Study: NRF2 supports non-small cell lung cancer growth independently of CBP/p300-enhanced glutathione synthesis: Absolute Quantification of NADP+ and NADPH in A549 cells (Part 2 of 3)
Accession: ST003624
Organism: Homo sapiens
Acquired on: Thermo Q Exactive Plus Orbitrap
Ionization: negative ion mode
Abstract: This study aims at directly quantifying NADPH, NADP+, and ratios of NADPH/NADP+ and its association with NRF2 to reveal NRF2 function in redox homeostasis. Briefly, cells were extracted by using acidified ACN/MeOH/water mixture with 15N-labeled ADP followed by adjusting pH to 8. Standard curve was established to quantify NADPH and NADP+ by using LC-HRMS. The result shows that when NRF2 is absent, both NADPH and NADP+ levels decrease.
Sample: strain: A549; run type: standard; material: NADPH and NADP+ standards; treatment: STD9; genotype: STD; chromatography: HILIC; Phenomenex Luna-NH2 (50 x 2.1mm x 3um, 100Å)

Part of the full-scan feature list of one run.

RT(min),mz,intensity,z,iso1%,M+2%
1.42,276.992,8.6e4,-,-,-
1.42,157.054,7.7e4,-,-,-
1.42,61.990,5.8e4,-,-,-
1.42,454.271,3.4e4,-,-,-
1.43,66.011,2.9e4,-,-,-
1.43,254.997,2.8e4,-,-,-
1.44,352.978,1.8e5,-,-,-
1.44,127.006,5.6e4,-,-,-
1.44,61.020,4.5e4,-,-,-
1.44,60.020,2.7e4,-,-,-
1.44,142.021,8.3e5,-,-,-
1.44,187.010,4.0e5,-,-,-
1.44,206.980,3.7e5,1,6,-
1.44,428.964,1.1e5,-,-,-
1.44,236.105,5.1e4,-,-,-
1.44,373.011,4.9e4,-,-,-
1.44,256.911,4.6e4,-,-,-
1.44,332.059,4.2e4,-,-,-
1.44,186.113,4.1e4,-,-,-
1.44,114.934,3.6e4,-,-,-
1.44,592.971,3.3e4,-,-,-
1.45,135.972,1.1e6,-,-,-
1.45,126.997,7.9e4,-,-,-
1.45,137.036,7.3e4,-,-,-
1.45,210.008,4.6e4,-,-,-
1.45,496.952,3.5e4,-,-,-
1.45,301.239,2.9e4,-,-,-
1.45,175.043,1.4e6,-,-,-
1.45,166.994,2.1e5,-,-,-
1.45,129.006,9.0e4,-,-,-
1.45,127.007,7.0e4,-,-,-
1.45,510.967,4.9e4,-,-,-
1.45,210.977,3.9e4,-,-,-
1.45,415.065,3.8e4,-,-,-
1.45,435.276,2.8e4,-,-,-
1.45,455.014,2.7e4,-,-,-
1.45,269.249,2.6e4,-,-,-
1.46,531.000,8.3e4,-,-,-
1.46,331.000,5.7e4,-,-,-
1.46,554.961,5.5e4,-,-,-
1.46,492.991,3.7e4,-,-,-
1.46,129.020,2.9e4,-,-,-
1.46,469.030,2.8e4,-,-,-
1.46,525.344,2.7e4,-,-,-
1.46,155.947,6.6e5,-,-,-
1.46,141.011,2.2e5,-,-,-
1.46,141.010,9.0e4,-,-,-
1.46,367.997,4.4e4,-,-,-
1.46,141.005,4.1e4,-,-,-
1.46,286.995,4.0e4,-,-,-
1.46,141.028,3.5e4,-,-,-
1.46,251.980,3.4e4,-,-,-
1.46,461.292,3.1e4,-,-,-
1.46,450.000,2.8e4,-,-,-
1.47,142.975,7.2e4,-,-,-
1.47,60.020,5.1e4,-,-,-
1.47,142.021,1.5e6,-,-,-
1.47,209.005,5.8e5,-,-,-
1.47,172.082,4.5e5,-,-,-
1.47,105.046,1.6e5,-,-,-
1.47,204.984,1.3e5,-,-,-
1.47,410.988,6.1e4,-,-,-
1.48,255.233,8.5e5,-,-,-
1.48,73.030,3.7e5,-,-,-
1.48,366.994,3.7e5,-,-,-
1.48,76.970,2.9e5,-,-,-
1.48,448.997,1.9e5,-,-,-
1.48,179.035,4.8e4,-,-,-
1.48,160.008,3.3e4,-,-,-
1.48,88.041,2.6e4,-,-,-
1.48,284.268,1.8e5,-,-,-
1.48,291.008,1.3e5,-,-,-
1.49,132.997,2.8e4,-,-,-
1.49,203.029,2.6e4,-,-,-
1.49,73.030,4.1e5,-,-,-
1.49,165.041,7.7e4,-,-,-
1.49,200.129,4.1e4,-,-,-
1.49,174.059,2.8e4,-,-,-
1.50,283.264,9.6e5,-,-,-
1.50,61.021,6.7e4,-,-,-
1.50,78.966,4.3e4,-,-,-
1.50,156.052,3.3e4,-,-,-
1.50,98.025,3.0e4,-,-,-
1.51,94.981,8.3e5,-,-,-
1.51,227.201,7.2e4,-,-,-
1.51,126.998,7.0e4,-,-,-
1.51,172.111,4.7e4,-,-,-
1.51,217.035,4.0e4,-,-,-
1.51,216.974,3.9e4,-,-,-
1.51,191.035,3.9e4,-,-,-
1.51,161.046,3.5e4,-,-,-
1.51,600.970,2.9e4,-,-,-
1.51,720.949,2.6e4,-,-,-
1.51,141.012,3.2e5,-,-,-
1.51,256.236,1.6e5,-,-,-
1.51,164.003,6.4e4,-,-,-
1.51,127.007,5.5e4,-,-,-
1.51,60.020,4.1e4,-,-,-
1.51,172.107,3.5e4,-,-,-
1.52,156.064,4.2e4,-,-,-
1.52,165.056,3.6e4,-,-,-
1.53,112.986,7.6e5,-,-,-
1.53,68.996,1.9e5,-,-,-
1.53,281.249,7.5e4,-,-,-
1.53,288.984,4.7e4,-,-,-
1.53,241.217,3.5e4,-,-,-
1.53,254.091,3.2e4,-,-,-
1.53,109.041,3.0e4,-,-,-
1.53,138.020,2.9e4,-,-,-
1.53,135.971,1.3e6,-,-,-
1.53,285.994,1.3e5,-,-,-
1.53,174.985,3.6e4,-,-,-
1.53,157.944,3.4e4,-,-,-
1.53,211.099,3.1e4,-,-,-
1.53,215.995,2.9e4,-,-,-
1.54,124.002,1.8e5,-,-,-
1.54,195.051,1.3e5,-,-,-
1.54,160.981,2.6e4,-,-,-
1.54,73.030,4.1e5,-,-,-
1.54,202.979,9.2e4,-,-,-
1.54,61.021,8.0e4,-,-,-
1.54,216.983,5.7e4,-,-,-
1.54,62.986,3.2e4,-,-,-
1.54,193.035,3.0e4,-,-,-
1.55,76.970,3.3e5,-,-,-
1.55,141.012,3.0e5,-,-,-
1.55,203.030,3.3e4,-,-,-
1.55,207.983,2.9e4,-,-,-
1.55,155.002,1.6e5,-,-,-
1.55,252.151,2.8e4,-,-,-
1.56,630.948,5.6e4,-,-,-
1.56,202.030,4.9e4,-,-,-
1.56,156.063,4.1e4,-,-,-
1.56,324.983,4.1e4,-,-,-
1.56,460.989,3.4e4,-,-,-
1.56,221.046,3.3e4,-,-,-
1.56,527.324,3.0e4,-,-,-
1.56,203.001,2.8e4,-,-,-
1.56,205.983,2.6e4,-,-,-
1.57,173.013,2.8e4,-,-,-
1.57,360.017,2.7e4,-,-,-
1.57,96.977,1.2e5,-,-,-
1.57,217.035,3.8e4,-,-,-
1.57,125.043,3.3e4,-,-,-
1.57,141.034,2.9e4,-,-,-
1.58,73.030,4.7e5,-,-,-
1.58,155.002,1.8e5,-,-,-
1.58,192.911,3.6e4,-,-,-
1.58,215.995,2.7e4,-,-,-
1.59,318.966,4.8e4,-,-,-
1.59,141.028,4.8e4,-,-,-
1.59,172.110,3.6e4,-,-,-
1.59,368.977,3.4e4,-,-,-
1.59,415.988,3.4e4,-,-,-
1.59,216.967,3.1e4,-,-,-
1.59,213.150,3.3e4,-,-,-
1.60,174.985,4.0e4,-,-,-
1.60,250.145,2.8e4,-,-,-
1.60,132.982,1.1e6,-,-,-
1.60,486.974,1.1e5,-,-,-
1.60,802.953,2.9e4,-,-,-
1.60,241.217,2.6e4,-,-,-
1.60,574.995,2.6e4,-,-,-
1.61,155.947,6.6e5,-,-,-
1.61,265.996,8.1e4,-,-,-
1.61,181.010,7.8e5,-,-,-
1.61,141.983,1.0e5,-,-,-
1.61,650.981,6.5e4,-,-,-
1.61,198.954,4.1e4,-,-,-
1.61,239.060,2.8e4,-,-,-
1.61,66.011,2.7e4,-,-,-
1.61,450.980,2.7e4,-,-,-
1.62,184.996,4.4e4,-,-,-
1.62,76.970,3.1e5,-,-,-
1.62,258.921,7.2e4,-,-,-
1.62,216.979,5.4e4,-,-,-
1.62,60.020,4.7e4,-,-,-
1.62,122.023,4.4e4,-,-,-
1.63,668.925,3.0e4,-,-,-
1.63,574.940,2.6e4,-,-,-
1.63,135.971,1.2e6,-,-,-
1.63,101.061,2.9e4,-,-,-
1.64,132.982,1.2e6,-,-,-
1.64,94.981,8.6e5,-,-,-
1.64,99.007,5.2e5,-,-,-
1.64,256.996,2.5e5,-,-,-
1.64,332.982,2.2e5,-,-,-
1.64,338.999,1.5e5,-,-,-
1.64,328.985,9.6e4,-,-,-
1.64,150.983,6.5e4,-,-,-
1.64,204.971,5.1e4,-,-,-
1.64,229.050,4.9e4,-,-,-
1.64,60.993,4.3e4,-,-,-
1.64,290.971,4.2e4,-,-,-
1.64,322.968,3.6e4,-,-,-
1.64,293.946,3.2e4,-,-,-
1.64,164.970,2.9e4,-,-,-
1.64,187.018,2.8e4,-,-,-
1.64,183.993,7.9e5,-,-,-
1.64,421.002,1.5e5,-,-,-
1.64,568.977,1.0e5,-,-,-
1.64,253.075,2.9e4,-,-,-
1.64,613.003,2.7e4,-,-,-
1.65,168.016,6.9e4,-,-,-
1.65,242.176,3.4e4,-,-,-
1.66,142.021,1.2e6,1,1,-
1.66,345.016,6.5e4,-,-,-
1.66,726.966,4.2e4,-,-,-
1.66,149.011,3.8e4,-,-,-
1.66,87.045,2.7e4,-,-,-
1.66,217.026,4.7e4,-,-,-
1.66,276.932,3.8e4,-,-,-
1.66,182.013,3.2e4,-,-,-
1.66,115.004,2.7e4,-,-,-
1.67,480.957,4.8e4,-,-,-
1.67,404.971,4.4e4,-,-,-
1.67,365.032,3.6e4,-,-,-
1.67,217.037,3.3e4,-,-,-
1.67,246.981,1.7e5,-,-,-
1.67,503.005,6.3e4,-,-,-
1.67,248.080,4.2e4,-,-,-
1.67,612.934,3.6e4,-,-,-
1.67,603.961,2.9e4,-,-,-
1.67,137.987,2.6e4,-,-,-
1.68,155.947,7.8e5,-,-,-
1.68,286.974,3.7e4,-,-,-
1.68,597.945,3.1e4,-,-,-
1.68,622.006,2.9e4,-,-,-
1.69,142.020,1.3e6,-,-,-
1.69,236.166,3.3e4,-,-,-
1.69,553.339,3.3e4,-,-,-
1.70,132.982,1.1e6,-,-,-
1.70,150.003,4.4e4,-,-,-
1.70,172.082,3.1e5,-,-,-
1.70,167.035,2.6e4,-,-,-
1.71,157.054,6.0e4,-,-,-
1.71,578.992,3.8e4,-,-,-
1.71,154.954,4.5e4,-,-,-
1.71,219.175,3.5e4,-,-,-
1.72,141.012,2.5e5,-,-,-
1.72,96.978,3.0e4,-,-,-
1.72,513.308,3.0e4,-,-,-
1.73,175.043,1.3e6,-,-,-
1.73,171.139,3.3e4,-,-,-
1.73,533.986,2.9e4,-,-,-
1.73,132.982,1.0e6,-,-,-
1.73,155.947,7.5e5,-,-,-
1.73,662.103,5.0e5,-,-,-
1.73,157.054,6.9e4,-,-,-
1.73,627.019,5.0e4,-,-,-
1.73,427.019,4.5e4,-,-,-
1.73,137.025,3.4e4,-,-,-
1.73,802.951,3.0e4,-,-,-
1.73,144.025,2.7e4,-,-,-
1.73,216.933,2.6e4,-,-,-
1.74,172.081,3.5e5,-,-,-
1.74,141.012,3.5e5,-,-,-
1.74,148.008,7.1e5,-,-,-
1.74,216.982,7.8e4,-,-,-
1.74,744.105,4.7e4,-,-,-
1.74,158.064,3.9e4,-,-,-
1.74,84.951,3.6e4,-,-,-
1.74,149.046,3.5e4,-,-,-
1.75,217.033,5.2e4,-,-,-
1.75,155.947,7.2e5,-,-,-
1.75,172.082,3.4e5,-,-,-
1.75,80.965,7.3e4,-,-,-
1.75,129.056,6.8e4,-,-,-
1.75,331.000,3.5e4,-,-,-
1.75,198.955,3.0e4,-,-,-
1.75,109.041,2.8e4,-,-,-
1.76,175.043,1.3e6,-,-,-
1.76,540.055,1.0e5,1,34,-
1.76,126.905,7.9e4,-,-,-
1.76,127.006,4.1e4,-,-,-
1.76,133.992,4.0e4,-,-,-
1.76,143.072,3.8e4,-,-,-
1.76,71.043,3.2e4,-,-,-
1.76,94.981,8.7e5,-,-,-
1.76,387.027,6.1e4,-,-,-
1.76,94.030,4.2e4,-,-,-
1.76,234.928,3.2e4,-,-,-
1.76,85.030,2.6e4,-,-,-
1.77,663.106,1.2e5,1,31,-
1.77,87.045,3.0e4,-,-,-
1.77,60.993,2.7e4,-,-,-
1.78,235.083,4.4e4,-,-,-
1.78,209.045,3.9e4,-,-,-
1.78,240.151,3.5e4,-,-,-
1.78,172.082,3.3e5,-,-,-
1.78,115.031,3.4e4,-,-,-
1.78,286.995,3.2e4,-,-,-
1.78,261.186,3.2e4,-,-,-
1.78,216.966,3.0e4,-,-,-
1.78,175.954,2.7e4,-,-,-
1.78,285.026,2.7e4,-,-,-
1.79,286.081,3.1e4,-,-,-
1.79,94.981,8.9e5,-,-,-
1.80,155.947,8.2e5,-,-,-
1.80,202.978,9.1e4,-,-,-
1.80,116.026,5.4e4,-,-,-
1.80,172.104,4.6e4,-,-,-
1.80,435.276,3.0e4,-,-,-
1.81,76.970,3.2e5,-,-,-
1.81,133.015,2.9e4,-,-,-
1.81,141.022,2.4e5,-,-,-
1.81,155.002,1.8e5,-,-,-
1.81,141.026,7.6e4,-,-,-
1.81,154.941,6.2e4,-,-,-
1.81,126.997,5.0e4,-,-,-
1.81,216.972,4.9e4,-,-,-
1.81,174.985,4.7e4,-,-,-
1.81,241.217,3.1e4,-,-,-
1.81,288.909,2.8e4,-,-,-
1.81,256.911,2.7e4,-,-,-
1.82,202.030,6.4e4,-,-,-
1.82,600.971,5.2e4,-,-,-
1.82,217.029,4.8e4,-,-,-
1.82,278.930,3.3e4,-,-,-
1.82,276.931,3.1e4,-,-,-
1.82,172.069,3.0e4,-,-,-
1.82,523.328,5.9e4,-,-,-
1.82,449.291,5.1e4,-,-,-
1.82,60.993,3.4e4,-,-,-
1.82,525.344,3.1e4,-,-,-
1.82,78.967,2.6e4,-,-,-
1.83,94.981,9.0e5,-,-,-
1.83,76.970,2.7e5,-,-,-
1.83,125.043,4.0e4,-,-,-
1.83,565.969,3.3e4,-,-,-
1.83,184.996,3.1e4,-,-,-
1.83,527.323,3.0e4,-,-,-
1.83,237.993,3.0e4,-,-,-
1.83,221.155,2.6e4,-,-,-
1.83,603.962,3.7e4,-,-,-
1.83,209.045,3.4e4,-,-,-
1.84,132.982,1.2e6,-,-,-
1.84,61.021,7.2e4,-,-,-
1.84,293.945,3.0e4,-,-,-
1.84,336.898,2.8e4,-,-,-
1.84,135.971,9.4e5,-,-,-
1.84,156.991,4.3e5,1,7,11
1.84,217.040,4.6e4,-,-,-
1.84,217.050,3.5e4,-,-,-
1.84,119.062,3.0e4,-,-,-
1.84,396.983,2.7e4,-,-,-
1.85,174.985,4.9e4,-,-,-
1.85,60.020,4.4e4,-,-,-
1.85,216.956,3.0e4,-,-,-
1.85,199.108,2.6e4,-,-,-
1.85,203.001,3.8e4,-,-,-
1.85,161.981,2.7e4,-,-,-
1.85,572.975,2.7e4,-,-,-
1.85,93.035,2.7e4,-,-,-
1.86,132.982,1.3e6,-,-,-
1.86,428.964,5.8e4,-,-,-
1.86,149.011,3.5e4,-,-,-
1.86,175.040,3.2e4,-,-,-
1.86,209.155,3.1e4,-,-,-
1.86,98.025,2.8e4,-,-,-
1.86,135.971,8.5e5,-,-,-
1.86,216.979,7.3e4,-,-,-
1.86,91.030,6.2e4,-,-,-
1.86,216.972,5.4e4,-,-,-
1.86,242.176,3.2e4,-,-,-
1.86,622.005,2.9e4,-,-,-
1.86,198.955,2.6e4,-,-,-
1.87,217.027,9.2e4,-,-,-
1.87,606.987,6.6e4,-,-,-
1.87,172.103,4.5e4,-,-,-
1.87,379.989,3.8e4,-,-,-
1.87,221.046,2.9e4,-,-,-
1.87,650.953,2.9e4,-,-,-
1.87,62.986,2.7e4,-,-,-
1.87,157.054,6.9e4,-,-,-
1.87,60.020,5.9e4,-,-,-
1.87,217.072,3.8e4,-,-,-
1.87,236.166,3.3e4,-,-,-
1.88,73.030,4.6e5,-,-,-
1.88,174.985,5.4e4,-,-,-
1.89,157.124,1.1e5,-,-,-
1.89,217.030,6.5e4,-,-,-
1.89,85.030,3.0e4,-,-,-
1.89,101.061,2.6e4,-,-,-
1.89,202.978,1.1e5,-,-,-
1.89,208.065,5.1e4,-,-,-
1.89,301.002,4.6e4,-,-,-
1.89,630.948,3.8e4,-,-,-
1.89,559.951,3.3e4,-,-,-
1.89,158.064,2.6e4,-,-,-
1.90,155.947,8.5e5,-,-,-
1.90,217.023,1.0e5,-,-,-
1.90,118.030,3.8e4,-,-,-
1.90,87.045,3.3e4,-,-,-
1.90,574.967,3.3e4,-,-,-
1.90,714.934,3.0e4,-,-,-
1.91,76.970,3.1e5,-,-,-
1.91,248.997,2.7e4,-,-,-
1.91,141.013,3.6e5,-,-,-
1.91,172.112,3.0e4,-,-,-
